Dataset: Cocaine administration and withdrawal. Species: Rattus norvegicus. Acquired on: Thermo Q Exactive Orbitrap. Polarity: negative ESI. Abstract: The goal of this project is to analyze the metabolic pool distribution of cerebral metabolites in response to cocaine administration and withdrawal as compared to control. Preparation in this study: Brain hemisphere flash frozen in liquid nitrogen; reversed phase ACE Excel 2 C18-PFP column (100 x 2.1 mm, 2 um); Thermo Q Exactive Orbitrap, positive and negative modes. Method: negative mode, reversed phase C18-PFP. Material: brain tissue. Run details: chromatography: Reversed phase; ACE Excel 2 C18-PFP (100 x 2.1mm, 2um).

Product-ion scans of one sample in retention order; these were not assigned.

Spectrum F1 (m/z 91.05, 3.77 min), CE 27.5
> 50 %: 90.88
4–15 %: 58.98	70.93
≤ 4 %: 89.04

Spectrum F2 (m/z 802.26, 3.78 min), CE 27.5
> 50 %: 757.85	768.80
15–50 %: 775.63	786.68
4–15 %: 708.57	764.22	766.61	782.22	789.54	791.17

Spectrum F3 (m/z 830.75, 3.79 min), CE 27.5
> 50 %: 786.44	797.32	815.45
4–15 %: 775.60	776.47	785.78	793.06	810.90	814.76	819.69

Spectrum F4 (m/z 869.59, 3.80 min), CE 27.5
> 50 %: 738.41
15–50 %: 739.35
4–15 %: 659.35
≤ 4 %: 618.39	694.41

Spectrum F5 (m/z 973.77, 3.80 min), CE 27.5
> 50 %: 750.16	778.78
15–50 %: 715.04	777.62	779.48	873.85
4–15 %: 714.38	728.39	743.18	836.21

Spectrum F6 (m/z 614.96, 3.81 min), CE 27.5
> 50 %: 581.67	599.44
15–50 %: 423.26
4–15 %: 570.70	577.36	586.07	594.84	603.60	604.20
≤ 4 %: 571.40

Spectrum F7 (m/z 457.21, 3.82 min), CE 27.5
> 50 %: 345.21	375.24	377.17
15–50 %: 313.16	343.07	346.20	376.36	378.27
4–15 %: 311.16	344.18

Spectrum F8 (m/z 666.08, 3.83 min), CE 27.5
> 50 %: 632.46
4–15 %: 628.10	633.29	652.17	653.80
≤ 4 %: 600.22	649.03	652.94

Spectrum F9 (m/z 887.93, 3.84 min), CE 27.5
> 50 %: 843.37
15–50 %: 800.87	826.07	837.48	844.15	869.99	875.69	876.45
4–15 %: 487.98	865.78

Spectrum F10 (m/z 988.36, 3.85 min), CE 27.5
> 50 %: 764.22	792.31	793.09
15–50 %: 728.77	876.18	887.59	978.68
4–15 %: 756.25	757.20	765.08

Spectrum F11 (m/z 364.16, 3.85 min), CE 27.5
> 50 %: 127.04	235.00	332.14
15–50 %: 256.07	288.13	289.19	300.04	305.14	320.15	349.11

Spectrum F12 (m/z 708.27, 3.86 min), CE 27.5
> 50 %: 581.64
15–50 %: 566.43
4–15 %: 376.93	381.70	573.11	582.45	684.54	689.31	692.34	696.03

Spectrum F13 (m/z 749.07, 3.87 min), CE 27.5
> 50 %: 663.00
15–50 %: 663.92	715.10
4–15 %: 421.57	648.56	654.35	692.45	736.64
≤ 4 %: 519.18	731.02

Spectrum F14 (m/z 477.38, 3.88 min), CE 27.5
> 50 %: 391.31	415.32
15–50 %: 392.37	416.27	459.37
4–15 %: 460.43

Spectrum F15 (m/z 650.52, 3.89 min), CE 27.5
> 50 %: 634.54	637.38	638.52
15–50 %: 630.92	632.01	635.42	640.83
4–15 %: 628.18	629.09	639.26

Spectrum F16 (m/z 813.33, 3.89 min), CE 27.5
> 50 %: 798.33	801.26
15–50 %: 746.07	750.57	753.33	757.93	785.93	796.40	797.31
4–15 %: 741.61

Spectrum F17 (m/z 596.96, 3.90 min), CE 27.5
> 50 %: 586.01
15–50 %: 578.53	581.45	585.05
4–15 %: 423.27	556.08	563.37	577.50	580.24
≤ 4 %: 573.83

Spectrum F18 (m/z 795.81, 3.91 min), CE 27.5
> 50 %: 755.92	780.04	781.42	785.91
15–50 %: 741.81	755.18	765.18	765.82	771.49	775.90

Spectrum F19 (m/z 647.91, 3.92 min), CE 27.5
> 50 %: 635.58
15–50 %: 606.91	614.24	628.20	631.30
4–15 %: 599.29	609.64	614.95	628.97	636.41

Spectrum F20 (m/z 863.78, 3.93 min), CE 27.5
> 50 %: 847.94
15–50 %: 838.10	841.54	842.31	843.61	853.59
4–15 %: 799.79	809.88	837.49	844.42

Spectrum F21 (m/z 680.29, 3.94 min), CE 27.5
> 50 %: 669.27
4–15 %: 661.61	662.23
≤ 4 %: 665.01

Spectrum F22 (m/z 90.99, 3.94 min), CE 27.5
> 50 %: 90.85
4–15 %: 59.02	70.99
≤ 4 %: 88.93

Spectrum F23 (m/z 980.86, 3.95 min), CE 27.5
> 50 %: 757.07	785.57
15–50 %: 721.68	750.42	758.01	786.53	843.25	880.90
4–15 %: 742.30	834.33

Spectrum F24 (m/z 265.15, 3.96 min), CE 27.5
> 50 %: 108.98
4–15 %: 92.93	109.91	170.98	178.02	178.99	193.04	220.91	247.12
≤ 4 %: 246.11

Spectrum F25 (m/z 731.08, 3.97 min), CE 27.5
> 50 %: 675.48
15–50 %: 668.41	676.32
4–15 %: 661.06	664.23	671.03	680.18	714.34	715.84	718.94

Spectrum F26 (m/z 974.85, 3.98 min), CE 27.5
> 50 %: 958.91
15–50 %: 954.84	959.76	964.63	965.42
4–15 %: 949.27	952.52	953.23	955.71	962.77

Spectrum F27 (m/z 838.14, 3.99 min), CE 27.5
> 50 %: 821.49	826.14
15–50 %: 770.79	782.74	789.42	804.17	805.13	818.44	819.34	822.71

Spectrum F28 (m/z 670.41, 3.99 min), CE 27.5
> 50 %: 640.04	643.27	655.01	657.13	658.29
15–50 %: 366.56	482.21	581.32	637.87	644.57

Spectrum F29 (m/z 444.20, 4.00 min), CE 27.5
> 50 %: 315.21	400.26	426.21
15–50 %: 224.99	314.22	401.29	425.50	427.29
4–15 %: 127.99	382.33

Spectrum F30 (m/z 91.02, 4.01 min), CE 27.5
> 50 %: 90.93
4–15 %: 58.94	70.95
≤ 4 %: 88.96

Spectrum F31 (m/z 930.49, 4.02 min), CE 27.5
> 50 %: 886.49	889.87
15–50 %: 487.52	876.22	885.77	908.56	912.62	913.30	918.39
4–15 %: 880.02

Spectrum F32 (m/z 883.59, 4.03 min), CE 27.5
> 50 %: 752.52
15–50 %: 753.50
4–15 %: 708.47
≤ 4 %: 632.50	673.42

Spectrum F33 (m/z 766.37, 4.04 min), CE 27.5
> 50 %: 725.90	735.79	741.72	745.69	751.05	751.94	756.40
15–50 %: 697.55	742.54	746.40

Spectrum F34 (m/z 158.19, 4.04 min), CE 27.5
> 50 %: 158.31
≤ 4 %: 99.11	102.95	109.09	111.13	113.05	125.11	128.13	139.18	140.07

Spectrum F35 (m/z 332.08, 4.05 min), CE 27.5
> 50 %: 245.03
4–15 %: 211.10
≤ 4 %: 167.14	246.17

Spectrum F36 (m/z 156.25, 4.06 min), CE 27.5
> 50 %: 156.29
≤ 4 %: 93.12	101.02	108.86	111.05	111.98	115.05	129.06	137.07	139.03

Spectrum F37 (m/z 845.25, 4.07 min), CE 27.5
> 50 %: 825.42	828.60	833.11
15–50 %: 778.23	790.24	829.39	830.41	832.15	833.93
4–15 %: 818.22

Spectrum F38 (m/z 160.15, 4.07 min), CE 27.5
> 50 %: 159.13
4–15 %: 160.20

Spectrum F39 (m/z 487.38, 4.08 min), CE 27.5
> 50 %: 324.05	443.08	469.36	470.23
15–50 %: 167.04	324.99	425.35	444.25	454.27	465.77

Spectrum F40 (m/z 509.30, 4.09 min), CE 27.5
> 50 %: 491.18
15–50 %: 389.24	492.30
4–15 %: 390.35	473.19	474.26

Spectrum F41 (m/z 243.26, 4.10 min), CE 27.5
> 50 %: 78.89
4–15 %: 198.95	225.05
≤ 4 %: 212.96	228.92

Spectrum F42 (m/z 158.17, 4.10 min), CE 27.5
> 50 %: 158.18
≤ 4 %: 113.02	139.05

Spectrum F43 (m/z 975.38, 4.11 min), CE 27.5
> 50 %: 487.22
15–50 %: 567.31

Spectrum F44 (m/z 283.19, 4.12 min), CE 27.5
> 50 %: 221.13	265.12
4–15 %: 222.22	266.21

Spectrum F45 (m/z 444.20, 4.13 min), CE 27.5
> 50 %: 400.29
15–50 %: 224.99	314.30	401.32	426.21
4–15 %: 181.12	315.22	382.20	425.41	427.31

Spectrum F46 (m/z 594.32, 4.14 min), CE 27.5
> 50 %: 496.35	576.32
15–50 %: 514.35	577.41
4–15 %: 497.39	515.44

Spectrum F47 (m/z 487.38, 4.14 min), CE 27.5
> 50 %: 442.50	443.53	444.23	468.18	469.36	470.36
15–50 %: 320.29	324.21	359.44	455.54

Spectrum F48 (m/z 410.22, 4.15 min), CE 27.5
> 50 %: 281.22	392.20
15–50 %: 128.00	282.33	393.28
4–15 %: 305.12	366.31

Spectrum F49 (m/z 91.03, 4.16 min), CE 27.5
> 50 %: 90.92
4–15 %: 59.00	70.97
≤ 4 %: 88.93

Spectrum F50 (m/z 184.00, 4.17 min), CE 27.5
> 50 %: 138.91
15–50 %: 89.04	124.88	165.03
4–15 %: 100.93	139.96	141.11	153.11	155.14	165.97

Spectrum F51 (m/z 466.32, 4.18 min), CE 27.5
> 50 %: 167.98	299.20	448.32
15–50 %: 300.19	421.50	422.26	447.67	449.30
4–15 %: 379.32	423.20

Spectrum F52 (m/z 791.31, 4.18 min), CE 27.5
> 50 %: 766.74
15–50 %: 776.75
4–15 %: 770.46	771.12

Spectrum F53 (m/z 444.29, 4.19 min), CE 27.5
> 50 %: 426.18
15–50 %: 127.97	145.98	314.31	315.21	400.31	427.31
4–15 %: 316.22	401.35	414.31

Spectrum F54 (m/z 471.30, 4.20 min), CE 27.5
> 50 %: 396.34	427.34
15–50 %: 352.32	356.31	397.38	409.28	453.31
4–15 %: 410.35	428.50	454.32

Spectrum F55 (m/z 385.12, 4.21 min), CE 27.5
> 50 %: 305.02
15–50 %: 306.12

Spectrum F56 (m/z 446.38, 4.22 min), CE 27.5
> 50 %: 428.14
15–50 %: 127.97	273.20	402.27	429.30
4–15 %: 146.01	274.26	317.01	403.31
≤ 4 %: 255.18

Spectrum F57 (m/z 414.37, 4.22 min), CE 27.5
> 50 %: 339.35	352.30	396.34
15–50 %: 340.32	370.36	397.25
4–15 %: 277.24	321.19	353.39	357.26

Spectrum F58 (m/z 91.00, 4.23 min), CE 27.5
> 50 %: 90.96
4–15 %: 59.00	71.03
≤ 4 %: 88.98

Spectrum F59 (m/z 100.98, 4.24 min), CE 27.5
> 50 %: 101.01
4–15 %: 56.94
≤ 4 %: 82.93

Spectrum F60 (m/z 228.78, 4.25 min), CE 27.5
> 50 %: 184.81	188.92
15–50 %: 183.99	211.09
4–15 %: 125.09	157.12	165.91	168.65	199.97	210.13

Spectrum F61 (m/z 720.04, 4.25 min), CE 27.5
> 50 %: 690.35	691.01	705.06
15–50 %: 676.18
4–15 %: 675.34	677.08	691.79	705.85
≤ 4 %: 687.71	702.54

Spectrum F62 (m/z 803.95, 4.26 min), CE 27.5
> 50 %: 763.45	779.48	789.50
15–50 %: 773.31	773.96	783.45	784.46	788.31	790.19	793.92

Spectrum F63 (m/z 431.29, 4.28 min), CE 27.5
> 50 %: 159.92
15–50 %: 304.05
4–15 %: 161.05	387.40	391.05	412.09	413.16
≤ 4 %: 225.81	305.11	386.35

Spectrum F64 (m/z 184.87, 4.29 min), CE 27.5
> 50 %: 141.01	167.00	185.01
15–50 %: 88.96	139.99
4–15 %: 69.12	86.71	96.94	114.79	139.00

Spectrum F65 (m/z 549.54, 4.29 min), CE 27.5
> 50 %: 463.36	487.33	531.36
15–50 %: 464.38	488.46	532.42
≤ 4 %: 505.49	506.33

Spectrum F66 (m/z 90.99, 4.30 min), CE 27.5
> 50 %: 91.05
4–15 %: 58.91	70.94
≤ 4 %: 88.97

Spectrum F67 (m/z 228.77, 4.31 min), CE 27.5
> 50 %: 184.90	188.91
15–50 %: 184.29	197.15
4–15 %: 153.12	167.18	199.19	206.60	210.13	210.85

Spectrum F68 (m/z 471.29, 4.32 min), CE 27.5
> 50 %: 396.33
15–50 %: 352.37	356.28	397.45	409.30	427.30	452.72	453.37
4–15 %: 410.42	428.42

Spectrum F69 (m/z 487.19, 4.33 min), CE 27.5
> 50 %: 361.41	469.22
15–50 %: 325.10	383.57	424.96	442.20	443.09	443.79	468.24
4–15 %: 289.09

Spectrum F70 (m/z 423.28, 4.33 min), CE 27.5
> 50 %: 405.19
15–50 %: 154.05	378.27	406.17	407.14
4–15 %: 354.10	365.50	377.00	379.51	404.13

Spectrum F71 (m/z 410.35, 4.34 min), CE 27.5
> 50 %: 281.21
15–50 %: 127.97	282.25	366.42
4–15 %: 145.92	341.65	365.51	392.10	393.19
≤ 4 %: 154.06

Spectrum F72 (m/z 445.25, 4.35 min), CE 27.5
> 50 %: 325.36	427.34
15–50 %: 315.33	326.23	363.30	364.38	400.30	401.19	426.33	428.31

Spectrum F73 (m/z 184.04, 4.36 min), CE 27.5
> 50 %: 88.94	139.02	165.02
15–50 %: 124.96	140.05	154.98	164.00
4–15 %: 101.05	109.10	167.16

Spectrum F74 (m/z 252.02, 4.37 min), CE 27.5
> 50 %: 126.01
4–15 %: 125.36	126.93	206.96	233.08
≤ 4 %: 97.94

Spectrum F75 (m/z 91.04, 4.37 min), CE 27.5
> 50 %: 90.89
4–15 %: 58.98	71.00
≤ 4 %: 88.96

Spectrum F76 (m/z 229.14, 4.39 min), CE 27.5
> 50 %: 110.98
15–50 %: 184.93	188.92
4–15 %: 154.91	184.29
≤ 4 %: 167.18	210.11	211.07

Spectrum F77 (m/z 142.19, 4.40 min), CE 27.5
> 50 %: 142.12
≤ 4 %: 58.06	70.92	85.92	96.98	99.12	112.89	122.93	125.10	126.93

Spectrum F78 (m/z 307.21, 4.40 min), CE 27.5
> 50 %: 259.10	261.25
15–50 %: 260.28	262.19
4–15 %: 233.11	257.31	263.11	279.23	289.16
≤ 4 %: 245.31

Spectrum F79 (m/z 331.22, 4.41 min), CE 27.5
> 50 %: 161.97	269.14	287.19
15–50 %: 243.20	288.24	313.21
4–15 %: 163.00	189.00	270.21	314.28

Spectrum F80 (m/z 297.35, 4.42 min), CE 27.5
> 50 %: 235.21	279.21
15–50 %: 236.28
4–15 %: 278.10	280.22

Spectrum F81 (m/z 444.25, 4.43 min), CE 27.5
> 50 %: 146.01	315.26	400.33	426.23
15–50 %: 127.97	271.07	316.12	427.29
4–15 %: 314.21	401.32

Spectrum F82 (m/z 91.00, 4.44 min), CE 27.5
> 50 %: 90.89
4–15 %: 58.94	70.98	89.05

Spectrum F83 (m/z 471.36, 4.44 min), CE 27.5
> 50 %: 154.04	427.11	428.30	453.22
15–50 %: 395.13	396.57	409.02	426.02	452.26	453.97

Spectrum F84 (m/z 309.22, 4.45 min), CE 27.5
> 50 %: 247.18	291.19
15–50 %: 248.23
4–15 %: 292.26
≤ 4 %: 265.16

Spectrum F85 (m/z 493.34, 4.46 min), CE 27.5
> 50 %: 475.18
15–50 %: 373.27	476.23
4–15 %: 374.31	449.34

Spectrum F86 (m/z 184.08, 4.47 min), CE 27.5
> 50 %: 139.08
15–50 %: 89.04	101.03	141.02	165.04
4–15 %: 69.02	125.08	140.13	166.07	166.98

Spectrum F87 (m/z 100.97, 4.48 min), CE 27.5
> 50 %: 101.05
4–15 %: 56.97
≤ 4 %: 72.99

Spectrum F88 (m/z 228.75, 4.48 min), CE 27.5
> 50 %: 184.72	188.90
15–50 %: 210.97
4–15 %: 167.01	183.19	206.36

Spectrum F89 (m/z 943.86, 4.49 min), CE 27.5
> 50 %: 620.33
15–50 %: 618.35	621.26	739.53	761.08	848.65	870.54	871.35	907.53
4–15 %: 761.91

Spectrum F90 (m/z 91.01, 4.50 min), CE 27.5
> 50 %: 90.89
4–15 %: 70.90
≤ 4 %: 58.91	88.83

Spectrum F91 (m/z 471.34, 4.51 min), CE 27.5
> 50 %: 453.27
15–50 %: 426.25	452.42	454.24
4–15 %: 379.49	395.61	416.45	427.40	428.26	444.12

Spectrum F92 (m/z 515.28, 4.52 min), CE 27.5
> 50 %: 497.23
15–50 %: 411.27	498.25
4–15 %: 412.37

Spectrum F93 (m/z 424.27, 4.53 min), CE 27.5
> 50 %: 295.13	406.22
15–50 %: 128.05	380.22	407.38
4–15 %: 296.27	355.33	379.16	381.28
≤ 4 %: 405.15

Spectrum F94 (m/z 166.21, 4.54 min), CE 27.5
> 50 %: 148.87
15–50 %: 121.05	122.96	137.12	157.30	166.06
4–15 %: 122.25	136.23	149.87	150.79

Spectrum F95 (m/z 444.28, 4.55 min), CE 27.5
> 50 %: 145.97	400.24	426.28
15–50 %: 127.91	271.26	314.24	315.30	401.25	427.23
4–15 %: 225.01

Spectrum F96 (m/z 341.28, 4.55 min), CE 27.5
> 50 %: 223.15
15–50 %: 297.06	298.10
≤ 4 %: 241.10	323.24

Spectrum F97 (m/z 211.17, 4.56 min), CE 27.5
> 50 %: 153.92	167.08

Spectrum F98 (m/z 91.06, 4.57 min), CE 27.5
> 50 %: 90.88
4–15 %: 59.04	70.89
≤ 4 %: 88.94

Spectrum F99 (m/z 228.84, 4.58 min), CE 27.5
> 50 %: 184.79	188.87
15–50 %: 183.05	211.30
4–15 %: 229.23
≤ 4 %: 193.04

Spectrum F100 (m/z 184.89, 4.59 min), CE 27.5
> 50 %: 141.05	166.78	185.27
15–50 %: 89.07	114.96	139.96	152.87
4–15 %: 112.86	122.76	164.05

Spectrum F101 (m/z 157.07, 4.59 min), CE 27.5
> 50 %: 156.97
≤ 4 %: 112.98	139.02

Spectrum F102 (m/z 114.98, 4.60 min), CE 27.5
> 50 %: 114.97
4–15 %: 70.98
≤ 4 %: 86.96	97.06

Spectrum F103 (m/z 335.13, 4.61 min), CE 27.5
> 50 %: 294.96
15–50 %: 273.22	275.26	317.28
4–15 %: 152.97	186.99	257.18	291.17	316.22

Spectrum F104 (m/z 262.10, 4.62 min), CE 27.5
> 50 %: 180.98
15–50 %: 80.00
4–15 %: 137.00	182.03	204.98

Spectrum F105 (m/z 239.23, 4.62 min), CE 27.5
> 50 %: 128.96	221.04
4–15 %: 155.05	195.09	222.13	223.20
≤ 4 %: 82.99	137.02	177.12

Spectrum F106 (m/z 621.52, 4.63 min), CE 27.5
> 50 %: 535.47	559.38
15–50 %: 536.53	560.42	603.42
4–15 %: 577.41	604.41
≤ 4 %: 305.29

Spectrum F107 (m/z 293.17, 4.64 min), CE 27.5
> 50 %: 236.06
15–50 %: 221.22

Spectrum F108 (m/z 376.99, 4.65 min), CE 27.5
> 50 %: 315.03
4–15 %: 358.96
≤ 4 %: 293.22

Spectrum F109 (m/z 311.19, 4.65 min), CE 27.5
> 50 %: 249.18
15–50 %: 293.20
4–15 %: 250.32	294.27

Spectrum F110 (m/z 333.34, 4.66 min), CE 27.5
> 50 %: 285.16	287.21
15–50 %: 286.35	288.26
4–15 %: 203.03	205.15	217.20	283.23	315.18
≤ 4 %: 259.20

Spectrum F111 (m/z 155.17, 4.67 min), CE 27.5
> 50 %: 155.14
4–15 %: 110.95	127.08	137.08
≤ 4 %: 113.17	123.06	125.01	126.36	128.05	146.15

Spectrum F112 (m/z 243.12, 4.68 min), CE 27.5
> 50 %: 125.07
15–50 %: 169.04

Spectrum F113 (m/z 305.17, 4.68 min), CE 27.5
> 50 %: 277.03
15–50 %: 278.16
≤ 4 %: 249.08	250.06	251.01	261.15	263.01

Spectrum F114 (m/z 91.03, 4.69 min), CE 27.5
> 50 %: 90.95
4–15 %: 59.01	70.98
≤ 4 %: 88.98

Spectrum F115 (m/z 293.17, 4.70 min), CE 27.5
> 50 %: 236.06
15–50 %: 193.20	221.12	249.20

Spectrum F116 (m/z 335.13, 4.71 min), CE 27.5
> 50 %: 273.15	317.15
15–50 %: 274.26	291.22
4–15 %: 271.24	294.96	299.21	318.27
≤ 4 %: 292.41

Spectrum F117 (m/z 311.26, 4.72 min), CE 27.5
> 50 %: 249.22	293.14
4–15 %: 250.23	294.24
≤ 4 %: 267.19

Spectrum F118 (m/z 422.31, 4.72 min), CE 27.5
> 50 %: 316.07
15–50 %: 123.93	203.07	231.96	256.08
4–15 %: 150.92	257.07	314.33	317.19	378.20
